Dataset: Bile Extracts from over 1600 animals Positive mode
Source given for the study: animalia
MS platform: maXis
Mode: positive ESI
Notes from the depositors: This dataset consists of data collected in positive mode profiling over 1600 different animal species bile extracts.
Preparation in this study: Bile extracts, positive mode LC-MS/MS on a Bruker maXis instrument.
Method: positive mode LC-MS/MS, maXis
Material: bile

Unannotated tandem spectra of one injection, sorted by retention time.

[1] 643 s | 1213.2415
m/z=226.9445, I=15
m/z=433.0649, I=6
m/z=507.0811, I=5
m/z=541.0454, I=9
m/z=541.1132, I=14
m/z=542.1178, I=21
m/z=543.1091, I=6
m/z=581.1085, I=7
m/z=582.1284, I=5
m/z=583.0978, I=5
m/z=649.1031, I=5
m/z=1077.0533, I=6
m/z=1077.1249, I=9
m/z=1077.2676, I=87
m/z=1078.0042, I=7
m/z=1078.1006, I=14
m/z=1078.2590, I=100
m/z=1078.9113, I=6
m/z=1079.2662, I=60
m/z=1080.1124, I=11
m/z=1080.2628, I=62
m/z=1081.2684, I=20
m/z=1082.2518, I=6

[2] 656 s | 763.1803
m/z=149.0413, I=3
m/z=167.0531, I=19
m/z=168.0537, I=4
m/z=200.9519, I=5
m/z=216.9202, I=5
m/z=224.0648, I=3
m/z=225.0394, I=12
m/z=226.0460, I=5
m/z=226.9482, I=13
m/z=227.0329, I=3
m/z=239.0956, I=13
m/z=240.0968, I=9
m/z=241.0876, I=6
m/z=242.0874, I=3
m/z=283.0453, I=4
m/z=285.0049, I=3
m/z=286.9849, I=3
m/z=297.1050, I=3
m/z=299.0613, I=22
m/z=300.0573, I=10
m/z=301.0596, I=19
m/z=303.0399, I=3
m/z=346.9666, I=5
m/z=352.8949, I=3
m/z=355.0721, I=6
m/z=356.0770, I=4
m/z=357.0393, I=4
m/z=357.0760, I=3
m/z=359.0257, I=10
m/z=360.0228, I=4
m/z=361.0250, I=9
m/z=415.0317, I=3
m/z=416.0393, I=4
m/z=429.0774, I=3
m/z=431.0912, I=5
m/z=763.1794, I=100

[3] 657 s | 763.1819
m/z=149.0426, I=2
m/z=158.9597, I=5
m/z=167.0503, I=13
m/z=168.0551, I=7
m/z=216.9186, I=6
m/z=221.0683, I=3
m/z=225.0392, I=9
m/z=226.0431, I=7
m/z=226.9490, I=11
m/z=227.0355, I=5
m/z=239.0934, I=10
m/z=240.0852, I=3
m/z=241.0941, I=6
m/z=299.0095, I=3
m/z=299.0623, I=25
m/z=300.0551, I=9
m/z=301.0627, I=14
m/z=302.0626, I=5
m/z=345.9749, I=4
m/z=352.8957, I=3
m/z=355.0607, I=7
m/z=356.0409, I=3
m/z=357.0657, I=5
m/z=358.8909, I=3
m/z=358.9852, I=3
m/z=359.0312, I=12
m/z=360.0310, I=13
m/z=360.9953, I=5
m/z=361.0279, I=9
m/z=362.9384, I=4
m/z=416.0385, I=3
m/z=417.0437, I=3
m/z=418.0348, I=5
m/z=421.9903, I=4
m/z=430.0895, I=5
m/z=763.1821, I=100

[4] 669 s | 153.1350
m/z=96.0723, I=5
m/z=111.0854, I=12
m/z=125.0989, I=9
m/z=153.1335, I=100

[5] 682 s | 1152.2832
m/z=223.0608, I=3
m/z=226.9498, I=9
m/z=239.0793, I=3
m/z=286.9798, I=3
m/z=299.0659, I=6
m/z=301.0549, I=3
m/z=302.0707, I=3
m/z=355.0144, I=3
m/z=355.0638, I=10
m/z=356.0574, I=6
m/z=357.0602, I=3
m/z=358.0668, I=3
m/z=359.0260, I=6
m/z=361.0330, I=3
m/z=362.0050, I=3
m/z=371.0958, I=10
m/z=372.0975, I=9
m/z=373.0709, I=4
m/z=373.0988, I=7
m/z=374.0720, I=3
m/z=406.9547, I=3
m/z=415.9845, I=3
m/z=429.0874, I=5
m/z=430.0756, I=3
m/z=430.1041, I=4
m/z=430.9111, I=4
m/z=431.0720, I=4
m/z=431.0984, I=5
m/z=523.9593, I=3
m/z=539.2796, I=3
m/z=1152.2955, I=100

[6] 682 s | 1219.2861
m/z=211.0119, I=19
m/z=285.0140, I=11
m/z=359.0379, I=7
m/z=360.0458, I=6
m/z=467.0983, I=35
m/z=468.1103, I=15
m/z=469.0977, I=8
m/z=541.0406, I=16
m/z=541.1201, I=100
m/z=542.1149, I=63
m/z=543.1230, I=48
m/z=544.0991, I=8
m/z=581.1085, I=23
m/z=608.8531, I=7
m/z=615.1305, I=24
m/z=616.0596, I=7
m/z=616.1470, I=24
m/z=617.1364, I=16
m/z=655.0365, I=11
m/z=655.1289, I=45
m/z=656.1339, I=21
m/z=657.1246, I=23
m/z=689.1553, I=12
m/z=690.1362, I=9
m/z=729.1383, I=18
m/z=730.1523, I=14
m/z=731.1378, I=9
m/z=732.1353, I=10
m/z=765.1683, I=7
m/z=1151.2526, I=39
m/z=1152.2843, I=41
m/z=1153.0984, I=8
m/z=1153.1749, I=8
m/z=1153.3015, I=28
m/z=1154.2849, I=22
m/z=1155.2770, I=13

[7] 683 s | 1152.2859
m/z=167.0527, I=5
m/z=169.0276, I=2
m/z=223.0589, I=2
m/z=224.0600, I=3
m/z=226.9394, I=2
m/z=239.0916, I=3
m/z=240.0895, I=2
m/z=297.0784, I=3
m/z=299.0668, I=9
m/z=300.0583, I=4
m/z=355.0693, I=15
m/z=356.0724, I=20
m/z=357.0654, I=6
m/z=358.0360, I=2
m/z=359.0260, I=8
m/z=360.0314, I=5
m/z=361.0229, I=7
m/z=371.0158, I=3
m/z=371.0974, I=13
m/z=372.1018, I=10
m/z=373.0932, I=5
m/z=374.0794, I=6
m/z=375.0798, I=5
m/z=377.0453, I=2
m/z=415.0028, I=3
m/z=417.0347, I=2
m/z=429.0770, I=3
m/z=430.0933, I=3
m/z=431.0885, I=5
m/z=432.0581, I=2
m/z=433.0782, I=2
m/z=435.0652, I=2
m/z=446.1275, I=3
m/z=447.1104, I=3
m/z=448.0793, I=3
m/z=1152.2826, I=100

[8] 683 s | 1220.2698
m/z=211.0193, I=10
m/z=285.0360, I=8
m/z=467.0984, I=29
m/z=468.0990, I=11
m/z=469.1121, I=10
m/z=541.0280, I=12
m/z=541.1190, I=100
m/z=542.1201, I=58
m/z=543.1154, I=50
m/z=544.1168, I=13
m/z=581.1154, I=20
m/z=615.0733, I=7
m/z=615.1294, I=26
m/z=616.1336, I=21
m/z=617.1447, I=19
m/z=618.1238, I=6
m/z=655.1315, I=40
m/z=656.1319, I=26
m/z=657.0765, I=6
m/z=657.1275, I=18
m/z=658.1334, I=5
m/z=689.1613, I=8
m/z=690.1600, I=5
m/z=729.1630, I=10
m/z=730.1430, I=9
m/z=731.1505, I=7
m/z=1151.2865, I=34
m/z=1152.1936, I=10
m/z=1152.2894, I=35
m/z=1153.2860, I=40
m/z=1154.2010, I=12
m/z=1154.2865, I=30
m/z=1155.2117, I=8
m/z=1155.2852, I=10
m/z=1156.2677, I=7
m/z=1174.2283, I=5

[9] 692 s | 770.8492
m/z=146.9748, I=6
m/z=158.9591, I=17
m/z=226.9470, I=100
m/z=227.9484, I=6
m/z=294.9378, I=8
m/z=296.9988, I=5
m/z=362.9251, I=13
m/z=563.5339, I=5

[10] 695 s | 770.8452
m/z=158.9596, I=25
m/z=226.9495, I=100
m/z=227.9509, I=4
m/z=294.9232, I=9
m/z=362.9022, I=10
m/z=362.9243, I=16
m/z=430.9146, I=6
m/z=709.5064, I=9

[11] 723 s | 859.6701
m/z=158.9564, I=13
m/z=226.9498, I=33
m/z=243.9424, I=6
m/z=258.9535, I=5
m/z=270.9733, I=7
m/z=294.9294, I=10
m/z=315.0043, I=6
m/z=355.0171, I=5
m/z=441.2850, I=5
m/z=457.3255, I=100
m/z=458.3336, I=31
m/z=475.3225, I=7
m/z=499.3692, I=5
m/z=515.4196, I=7
m/z=521.2534, I=6
m/z=589.5615, I=5
m/z=658.6022, I=5
m/z=859.6824, I=15

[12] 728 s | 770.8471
m/z=146.9798, I=6
m/z=158.9598, I=19
m/z=184.0721, I=5
m/z=226.9471, I=100
m/z=294.9274, I=11
m/z=362.9177, I=10
m/z=430.9121, I=6
m/z=563.5206, I=5
m/z=563.5461, I=5
m/z=709.4586, I=7
m/z=709.5112, I=8
m/z=710.5101, I=6
m/z=768.5811, I=5

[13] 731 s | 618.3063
m/z=142.9371, I=1
m/z=158.9685, I=2
m/z=216.9254, I=2
m/z=226.9447, I=2
m/z=243.9410, I=1
m/z=378.1352, I=1
m/z=413.9838, I=1
m/z=455.9694, I=1
m/z=476.0065, I=1
m/z=477.9896, I=1
m/z=539.9969, I=6
m/z=557.9979, I=2
m/z=558.0331, I=3
m/z=560.2612, I=1
m/z=564.6846, I=1
m/z=616.1703, I=1
m/z=616.2921, I=11
m/z=618.3056, I=100

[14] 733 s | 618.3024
m/z=158.9594, I=2
m/z=187.9385, I=1
m/z=190.9171, I=1
m/z=200.9489, I=3
m/z=201.9517, I=1
m/z=216.9093, I=1
m/z=218.9161, I=1
m/z=226.9197, I=1
m/z=226.9522, I=3
m/z=336.8675, I=1
m/z=336.9062, I=1
m/z=336.9360, I=1
m/z=351.9687, I=1
m/z=393.9843, I=1
m/z=455.8785, I=1
m/z=472.9110, I=1
m/z=539.9440, I=1
m/z=540.0104, I=1
m/z=558.0112, I=1
m/z=558.0327, I=1
m/z=560.2563, I=1
m/z=616.2946, I=4
m/z=618.3029, I=100

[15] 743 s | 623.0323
m/z=125.9892, I=6
m/z=204.9755, I=4
m/z=274.9238, I=4
m/z=287.9456, I=4
m/z=289.9397, I=10
m/z=291.9431, I=4
m/z=329.9527, I=7
m/z=331.9519, I=15
m/z=333.9461, I=4
m/z=351.9573, I=8
m/z=353.9341, I=5
m/z=391.9837, I=5
m/z=393.9713, I=23
m/z=395.9693, I=6
m/z=413.9765, I=18
m/z=415.9740, I=13
m/z=455.9868, I=18
m/z=457.9838, I=6
m/z=475.9919, I=23
m/z=477.8886, I=5
m/z=477.9837, I=32
m/z=478.9840, I=5
m/z=540.0076, I=86
m/z=541.0159, I=12
m/z=557.9241, I=4
m/z=558.0125, I=30
m/z=559.0002, I=4
m/z=623.0350, I=100

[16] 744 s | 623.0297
m/z=125.9869, I=5
m/z=204.9696, I=5
m/z=245.9333, I=4
m/z=247.9286, I=4
m/z=274.9272, I=6
m/z=287.9419, I=9
m/z=289.9498, I=9
m/z=290.9309, I=5
m/z=291.9417, I=7
m/z=309.9494, I=6
m/z=311.9460, I=5
m/z=329.9577, I=14
m/z=331.9534, I=16
m/z=333.9517, I=5
m/z=351.9513, I=13
m/z=352.9446, I=6
m/z=353.9497, I=7
m/z=371.9589, I=5
m/z=373.9582, I=8
m/z=391.9770, I=4
m/z=393.9690, I=30
m/z=413.9744, I=14
m/z=415.9721, I=20
m/z=416.9672, I=5
m/z=455.9860, I=21
m/z=457.9666, I=7
m/z=475.9935, I=27
m/z=477.9876, I=47
m/z=478.9848, I=10
m/z=494.0037, I=5
m/z=540.0044, I=100
m/z=541.0076, I=13
m/z=558.0174, I=40
m/z=559.0233, I=4
m/z=623.0315, I=96

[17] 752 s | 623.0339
m/z=245.9366, I=4
m/z=248.9816, I=5
m/z=269.9230, I=5
m/z=287.9479, I=7
m/z=289.9474, I=7
m/z=290.9276, I=4
m/z=291.9366, I=5
m/z=311.9482, I=4
m/z=329.9607, I=7
m/z=331.9542, I=19
m/z=332.9397, I=4
m/z=333.9552, I=4
m/z=351.9609, I=10
m/z=353.9569, I=6
m/z=393.9263, I=7
m/z=393.9690, I=29
m/z=395.9650, I=5
m/z=411.9799, I=4
m/z=413.9731, I=14
m/z=415.9711, I=17
m/z=455.9867, I=25
m/z=457.9834, I=6
m/z=475.9956, I=27
m/z=477.9913, I=47
m/z=478.9843, I=7
m/z=540.0082, I=100
m/z=541.0078, I=16
m/z=558.0145, I=34
m/z=623.0316, I=87

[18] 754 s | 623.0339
m/z=125.9855, I=5
m/z=269.9366, I=4
m/z=289.9383, I=7
m/z=291.9369, I=4
m/z=329.9554, I=4
m/z=331.9536, I=13
m/z=351.9596, I=9
m/z=353.9526, I=5
m/z=373.9614, I=5
m/z=391.9712, I=5
m/z=393.9688, I=23
m/z=395.9671, I=6
m/z=413.9731, I=16
m/z=415.9684, I=15
m/z=455.9881, I=20
m/z=457.9820, I=7
m/z=475.9931, I=22
m/z=477.9887, I=38
m/z=478.9964, I=4
m/z=540.0038, I=100
m/z=541.0084, I=12
m/z=558.0157, I=31
m/z=623.0336, I=83

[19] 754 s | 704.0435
m/z=184.0715, I=12
m/z=210.9048, I=6
m/z=373.8267, I=5
m/z=508.7065, I=5
m/z=532.8289, I=5
m/z=538.6988, I=5
m/z=644.0082, I=100
m/z=644.9572, I=8
m/z=645.0095, I=22
m/z=698.0201, I=5

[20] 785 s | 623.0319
m/z=204.9749, I=5
m/z=247.9324, I=4
m/z=269.9362, I=4
m/z=287.9445, I=7
m/z=289.9423, I=10
m/z=290.9326, I=6
m/z=329.9573, I=5
m/z=331.9549, I=13
m/z=333.9474, I=5
m/z=349.9642, I=5
m/z=351.9579, I=10
m/z=352.9440, I=6
m/z=353.9546, I=4
m/z=373.9613, I=5
m/z=393.9680, I=27
m/z=395.9643, I=6
m/z=411.9744, I=4
m/z=413.9730, I=12
m/z=415.9731, I=16
m/z=455.9849, I=21
m/z=457.9826, I=7
m/z=475.9934, I=27
m/z=477.9892, I=43
m/z=478.9892, I=7
m/z=540.0047, I=100
m/z=541.0116, I=12
m/z=558.0157, I=38
m/z=559.0264, I=6
m/z=623.0308, I=99

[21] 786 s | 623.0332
m/z=125.9882, I=4
m/z=204.9708, I=5
m/z=245.9370, I=5
m/z=269.9366, I=6
m/z=287.9435, I=4
m/z=289.9405, I=5
m/z=290.9240, I=4
m/z=311.9463, I=5
m/z=329.9573, I=5
m/z=331.9543, I=16
m/z=333.9480, I=4
m/z=351.9583, I=12
m/z=352.9401, I=4
m/z=353.9548, I=5
m/z=393.9688, I=25
m/z=395.9675, I=5
m/z=411.9809, I=4
m/z=413.9770, I=15
m/z=415.9720, I=17
m/z=455.9872, I=22
m/z=457.9850, I=8
m/z=475.9927, I=26
m/z=477.9901, I=39
m/z=540.0058, I=100
m/z=541.0069, I=14
m/z=558.0183, I=36
m/z=623.0317, I=98

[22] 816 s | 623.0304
m/z=267.9413, I=4
m/z=269.9361, I=4
m/z=287.9413, I=5
m/z=289.9427, I=10
m/z=290.9271, I=6
m/z=329.9584, I=4
m/z=331.9536, I=15
m/z=333.9471, I=5
m/z=351.9558, I=10
m/z=352.9435, I=5
m/z=353.9539, I=8
m/z=373.9608, I=5
m/z=393.9702, I=24
m/z=413.9774, I=16
m/z=415.9712, I=16
m/z=455.9832, I=21
m/z=457.9876, I=9
m/z=475.9933, I=25
m/z=477.9868, I=36
m/z=478.9821, I=6
m/z=540.0045, I=100
m/z=541.0092, I=11
m/z=558.0157, I=35
m/z=559.0269, I=4
m/z=623.0312, I=92

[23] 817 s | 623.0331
m/z=287.9442, I=6
m/z=289.9420, I=8
m/z=290.9279, I=6
m/z=291.9413, I=5
m/z=311.9451, I=5
m/z=331.9492, I=11
m/z=333.9508, I=5
m/z=351.9559, I=8
m/z=353.9542, I=6
m/z=373.9671, I=4
m/z=391.9718, I=5
m/z=393.9673, I=27
m/z=413.9749, I=18
m/z=415.9732, I=18
m/z=416.9572, I=4
m/z=455.9868, I=20
m/z=457.9836, I=6
m/z=475.9932, I=24
m/z=477.9900, I=46
m/z=478.9787, I=5
m/z=540.0068, I=100
m/z=541.0103, I=13
m/z=558.0160, I=37
m/z=623.0328, I=93
